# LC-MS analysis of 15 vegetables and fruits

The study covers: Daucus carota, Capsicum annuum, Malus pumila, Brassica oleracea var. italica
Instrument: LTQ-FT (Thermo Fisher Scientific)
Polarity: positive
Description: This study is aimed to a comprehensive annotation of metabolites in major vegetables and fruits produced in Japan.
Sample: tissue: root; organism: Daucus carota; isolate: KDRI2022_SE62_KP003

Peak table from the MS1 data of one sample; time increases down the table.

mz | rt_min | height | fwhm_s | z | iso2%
1032.510 | 11.18 | 1.4e5 | 18 | - | -
276.871 | 11.18 | 1.3e5 | 24 | - | -
866.596 | 11.18 | 1.3e5 | 21 | - | -
782.631 | 11.18 | 1.3e5 | 24 | - | -
661.685 | 11.18 | 1.2e5 | 18 | - | -
619.707 | 11.18 | 1.1e5 | 18 | - | -
546.728 | 11.18 | 1.1e5 | 21 | - | -
674.483 | 11.18 | 1.0e5 | 53 | - | -
615.788 | 11.18 | 7.6e4 | 35 | - | -
614.737 | 11.25 | 2.1e5 | 49 | - | -
786.602 | 11.25 | 1.9e5 | 32 | - | -
673.220 | 11.25 | 1.7e5 | 53 | - | -
964.528 | 11.25 | 1.3e5 | 21 | - | -
938.557 | 11.25 | 8.0e4 | 14 | 1 | -
1030.533 | 11.25 | 6.9e4 | 34 | - | -
959.678 | 11.25 | 6.7e4 | 45 | - | -
374.808 | 11.30 | 1.1e6 | 40 | - | -
376.806 | 11.30 | 4.1e5 | 27 | - | -
716.618 | 11.30 | 3.7e5 | 13 | - | -
800.580 | 11.30 | 3.0e5 | 13 | - | -
700.641 | 11.30 | 2.9e5 | 35 | - | -
718.618 | 11.30 | 2.4e5 | 17 | - | -
616.684 | 11.30 | 2.3e5 | 10 | - | -
870.565 | 11.30 | 2.3e5 | 21 | - | -
448.763 | 11.30 | 1.9e5 | 13 | - | -
634.654 | 11.30 | 1.8e5 | 21 | - | -
954.525 | 11.30 | 1.8e5 | 27 | - | -
952.530 | 11.30 | 1.7e5 | 17 | - | -
714.645 | 11.30 | 1.4e5 | 21 | - | -
798.608 | 11.30 | 1.4e5 | 21 | - | -
747.087 | 11.30 | 1.3e5 | 43 | - | -
962.250 | 11.30 | 8.3e4 | 30 | - | -
626.693 | 11.35 | 8.0e5 | 27 | - | -
710.654 | 11.35 | 6.2e5 | 35 | - | -
628.692 | 11.35 | 4.8e5 | 21 | - | -
712.652 | 11.35 | 3.9e5 | 21 | - | -
794.618 | 11.35 | 3.8e5 | 21 | - | -
878.577 | 11.35 | 3.3e5 | 21 | - | -
796.615 | 11.35 | 2.8e5 | 21 | - | -
630.687 | 11.35 | 1.8e5 | 17 | - | -
